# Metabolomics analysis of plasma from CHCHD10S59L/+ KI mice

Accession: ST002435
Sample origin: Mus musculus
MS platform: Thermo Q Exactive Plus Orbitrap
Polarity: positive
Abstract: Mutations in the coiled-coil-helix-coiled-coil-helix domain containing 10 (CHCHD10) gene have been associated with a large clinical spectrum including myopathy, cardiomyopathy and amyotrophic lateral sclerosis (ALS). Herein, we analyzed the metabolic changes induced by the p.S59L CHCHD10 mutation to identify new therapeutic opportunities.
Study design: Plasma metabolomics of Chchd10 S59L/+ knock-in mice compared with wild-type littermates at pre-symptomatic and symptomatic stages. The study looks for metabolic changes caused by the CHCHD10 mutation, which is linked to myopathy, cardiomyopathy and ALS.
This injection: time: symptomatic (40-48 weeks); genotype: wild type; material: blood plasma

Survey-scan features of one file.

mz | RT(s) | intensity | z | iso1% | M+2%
300.193 | 311 | 4.6e5 | - | - | -
173.093 | 311 | 3.7e5 | - | - | -
271.202 | 311 | 3.7e5 | - | - | -
370.296 | 314 | 1.7e6 | 1 | 24 | -
227.176 | 316 | 2.8e5 | - | - | -
564.361 | 316 | 3.5e5 | 1 | 30 | -
358.296 | 316 | 2.5e5 | - | - | -
325.250 | 317 | 8.3e5 | - | - | -
170.118 | 317 | 6.3e5 | - | - | -
254.095 | 317 | 3.8e5 | - | - | -
188.129 | 317 | 3.7e5 | - | - | -
97.040 | 317 | 3.5e5 | - | - | -
330.203 | 317 | 2.9e5 | - | - | -
189.087 | 317 | 4.2e5 | - | - | -
143.082 | 317 | 3.9e5 | - | - | -
171.077 | 317 | 3.3e5 | - | - | -
153.066 | 317 | 2.8e5 | - | - | -
305.135 | 317 | 2.7e5 | - | - | -
130.160 | 318 | 5.3e5 | - | - | -
99.092 | 318 | 4.2e5 | - | - | -
112.076 | 319 | 5.5e5 | - | - | -
174.149 | 319 | 3.3e5 | - | - | -
59.061 | 320 | 3.9e5 | - | - | -
275.143 | 321 | 5.6e5 | 1 | 17 | -
116.082 | 321 | 3.6e5 | - | - | -
346.224 | 322 | 2.8e5 | 1 | 23 | -
478.239 | 322 | 8.3e5 | 1 | 25 | -
358.214 | 322 | 4.8e5 | 1 | 23 | -
100.076 | 322 | 3.8e5 | - | - | -
254.095 | 323 | 2.5e5 | - | - | -
196.108 | 324 | 8.0e5 | 1 | 10 | -
297.182 | 324 | 3.9e5 | 1 | 26 | -
189.087 | 324 | 2.7e5 | - | - | -
171.077 | 324 | 2.4e5 | - | - | -
388.183 | 325 | 3.0e5 | - | - | -
229.155 | 325 | 2.8e5 | - | - | -
365.107 | 325 | 5.2e5 | - | - | -
252.160 | 325 | 2.6e5 | 1 | 16 | -
242.151 | 326 | 4.7e5 | 1 | 11 | -
112.076 | 327 | 5.1e5 | - | - | -
360.229 | 327 | 2.9e5 | - | - | -
112.076 | 329 | 5.4e5 | - | - | -
189.087 | 330 | 2.8e5 | - | - | -
342.141 | 330 | 1.4e6 | 1 | 15 | -
180.087 | 330 | 2.4e5 | - | - | -
659.484 | 330 | 2.7e5 | 2 | 68 | -
134.118 | 331 | 7.0e5 | 1 | 8 | -
300.193 | 331 | 4.9e5 | 1 | 14 | -
202.094 | 331 | 2.5e5 | - | - | -
192.124 | 331 | 3.7e5 | - | - | -
130.160 | 332 | 5.6e5 | - | - | -
321.218 | 334 | 3.8e5 | 1 | 27 | -
192.160 | 335 | 2.8e5 | - | - | -
86.097 | 335 | 4.1e5 | - | - | -
344.281 | 336 | 7.2e5 | - | - | -
143.082 | 337 | 6.5e5 | - | - | -
173.093 | 337 | 5.4e5 | - | - | -
189.087 | 337 | 4.7e5 | - | - | -
171.077 | 337 | 4.3e5 | - | - | -
231.098 | 337 | 3.3e5 | - | - | -
203.103 | 337 | 3.3e5 | - | - | -
113.072 | 337 | 3.2e5 | - | - | -
305.135 | 337 | 2.9e5 | - | - | -
159.077 | 337 | 2.9e5 | - | - | -
112.076 | 337 | 5.7e5 | - | - | -
74.061 | 338 | 9.1e5 | - | - | -
232.109 | 338 | 2.9e5 | - | - | -
281.187 | 339 | 6.6e5 | 1 | 20 | -
210.080 | 340 | 9.4e5 | - | - | -
440.339 | 340 | 3.0e5 | - | - | -
221.093 | 342 | 3.5e5 | - | - | -
125.071 | 342 | 4.6e5 | - | - | -
315.229 | 342 | 2.8e5 | - | - | -
143.082 | 343 | 6.8e5 | - | - | -
173.093 | 343 | 4.8e5 | - | - | -
189.087 | 343 | 4.6e5 | - | - | -
223.989 | 343 | 4.1e5 | - | - | -
231.098 | 343 | 3.4e5 | - | - | -
113.072 | 343 | 3.3e5 | - | - | -
171.077 | 343 | 3.2e5 | - | - | -
81.046 | 343 | 2.9e5 | - | - | -
203.103 | 343 | 2.7e5 | - | - | -
153.066 | 343 | 2.7e5 | - | - | -
159.077 | 343 | 2.7e5 | - | - | -
141.066 | 343 | 2.4e5 | - | - | -
402.240 | 343 | 2.7e5 | 1 | 20 | -
174.124 | 345 | 2.4e5 | - | - | -
287.234 | 346 | 7.0e5 | 1 | 17 | -
363.229 | 346 | 3.7e5 | 1 | 25 | -
234.124 | 346 | 2.9e5 | - | - | -
116.108 | 347 | 3.0e5 | - | - | -
229.192 | 348 | 3.2e5 | 1 | 15 | -
273.135 | 348 | 2.5e5 | - | - | -
124.087 | 348 | 4.6e5 | - | - | -
112.076 | 348 | 6.1e5 | - | - | -
454.318 | 349 | 2.5e5 | 1 | 32 | -
681.498 | 349 | 3.9e5 | 2 | 71 | -
115.124 | 350 | 3.2e5 | - | - | -
100.113 | 350 | 2.7e5 | - | - | -
608.387 | 350 | 3.0e5 | 1 | 36 | -
456.334 | 351 | 3.7e5 | 1 | 27 | -
442.354 | 351 | 2.4e5 | - | - | -
272.136 | 352 | 3.1e5 | - | - | -
342.141 | 353 | 9.6e5 | 1 | 13 | -
364.122 | 353 | 6.3e5 | - | - | -
230.093 | 353 | 4.0e5 | - | - | -
130.159 | 353 | 4.3e5 | - | - | -
190.078 | 353 | 3.6e5 | - | - | -
191.107 | 354 | 7.0e5 | 1 | 17 | -
243.054 | 354 | 4.9e5 | 1 | 14 | -
160.076 | 354 | 3.0e5 | - | - | -
132.081 | 354 | 1.4e6 | 1 | 8 | -
130.066 | 354 | 9.5e5 | 1 | 13 | -
117.058 | 354 | 3.4e5 | - | - | -
145.076 | 354 | 3.2e5 | - | - | -
115.055 | 354 | 3.0e5 | - | - | -
323.123 | 354 | 2.9e5 | - | - | -
237.088 | 354 | 2.8e5 | - | - | -
86.061 | 354 | 6.0e5 | - | - | -
366.276 | 354 | 3.8e5 | 1 | 22 | -
142.065 | 354 | 3.0e5 | - | - | -
218.093 | 354 | 2.9e5 | - | - | -
170.060 | 355 | 1.0e6 | 1 | 12 | -
157.076 | 355 | 6.6e5 | - | - | -
143.073 | 355 | 4.0e5 | - | - | -
61.041 | 355 | 6.3e5 | - | - | -
158.084 | 355 | 3.8e5 | - | - | -
94.066 | 355 | 2.5e5 | - | - | -
209.093 | 355 | 1.4e6 | 1 | 13 | -
322.131 | 355 | 9.8e5 | 1 | 12 | 8
192.066 | 355 | 6.0e5 | - | - | -
136.076 | 355 | 3.1e5 | - | - | -
226.144 | 356 | 1.0e6 | - | - | -
329.244 | 356 | 4.7e5 | 1 | 19 | -
147.085 | 356 | 3.6e5 | - | - | -
227.080 | 356 | 1.5e6 | 1 | 12 | -
72.082 | 356 | 1.2e6 | 1 | 5 | -
323.234 | 356 | 5.1e5 | 1 | 26 | -
316.249 | 356 | 3.4e5 | 1 | 21 | -
341.306 | 357 | 5.1e5 | - | - | -
120.102 | 357 | 3.6e5 | - | - | -
362.243 | 357 | 2.7e5 | - | - | -
249.062 | 357 | 1.8e6 | 1 | 12 | -
385.037 | 358 | 4.1e5 | 1 | 18 | -
86.061 | 358 | 5.7e5 | - | - | -
248.126 | 359 | 2.1e6 | 1 | 13 | -
116.108 | 359 | 2.4e5 | - | - | -
173.079 | 359 | 5.9e5 | 1 | 7 | -
252.075 | 359 | 4.6e5 | 1 | 16 | -
194.118 | 359 | 3.2e5 | - | - | -
215.126 | 360 | 3.0e5 | - | - | -
217.105 | 360 | 4.3e5 | 1 | 13 | -
74.061 | 360 | 4.2e5 | - | - | -
191.082 | 360 | 5.3e5 | 1 | 16 | -
112.076 | 360 | 4.4e5 | - | - | -
261.132 | 360 | 2.7e5 | - | - | -
174.124 | 361 | 3.1e5 | 1 | 12 | -
60.045 | 362 | 3.4e5 | - | - | -
90.968 | 363 | 5.6e5 | - | - | -
158.944 | 363 | 3.6e5 | - | - | -
83.061 | 363 | 1.0e6 | - | - | -
364.932 | 363 | 8.1e5 | - | - | -
704.870 | 363 | 6.5e5 | - | - | -
228.085 | 363 | 4.2e5 | - | - | -
132.004 | 363 | 1.1e6 | - | - | -
80.949 | 364 | 1.0e6 | - | - | -
558.859 | 364 | 3.4e5 | - | - | -
626.847 | 364 | 2.5e5 | - | - | -
122.097 | 364 | 1.7e6 | - | - | -
201.093 | 364 | 2.8e5 | - | - | -
170.079 | 364 | 1.4e6 | 1 | 8 | -
636.883 | 364 | 7.3e5 | - | - | -
668.872 | 364 | 7.1e5 | - | - | -
771.356 | 364 | 6.7e5 | - | - | -
839.343 | 365 | 3.2e5 | - | - | -
160.969 | 365 | 6.7e5 | - | - | -
737.362 | 365 | 6.2e5 | 2 | 50 | -
159.968 | 365 | 1.6e6 | - | - | -
128.071 | 365 | 1.3e6 | - | - | -
805.349 | 365 | 9.2e5 | 1 | 14 | -
568.894 | 365 | 8.5e5 | - | - | -
156.063 | 365 | 3.0e5 | - | - | -
500.907 | 366 | 8.7e5 | - | - | -
839.845 | 366 | 6.1e5 | - | - | -
92.982 | 366 | 3.7e5 | - | - | -
135.003 | 366 | 2.4e5 | - | - | -
202.069 | 366 | 4.9e5 | - | - | -
422.883 | 366 | 3.7e5 | - | - | -
184.058 | 366 | 3.2e5 | - | - | -
420.886 | 366 | 1.2e6 | - | - | -
556.861 | 366 | 8.4e5 | - | - | -
352.898 | 366 | 8.0e5 | - | - | -
692.837 | 366 | 5.3e5 | - | - | -
703.367 | 366 | 3.7e5 | - | - | -
760.825 | 366 | 3.6e5 | - | - | -
490.871 | 366 | 2.7e5 | - | - | -
80.949 | 367 | 1.1e6 | - | - | -
211.069 | 367 | 8.9e5 | - | - | -
319.151 | 367 | 8.7e5 | - | - | -
218.920 | 367 | 6.3e5 | - | - | -
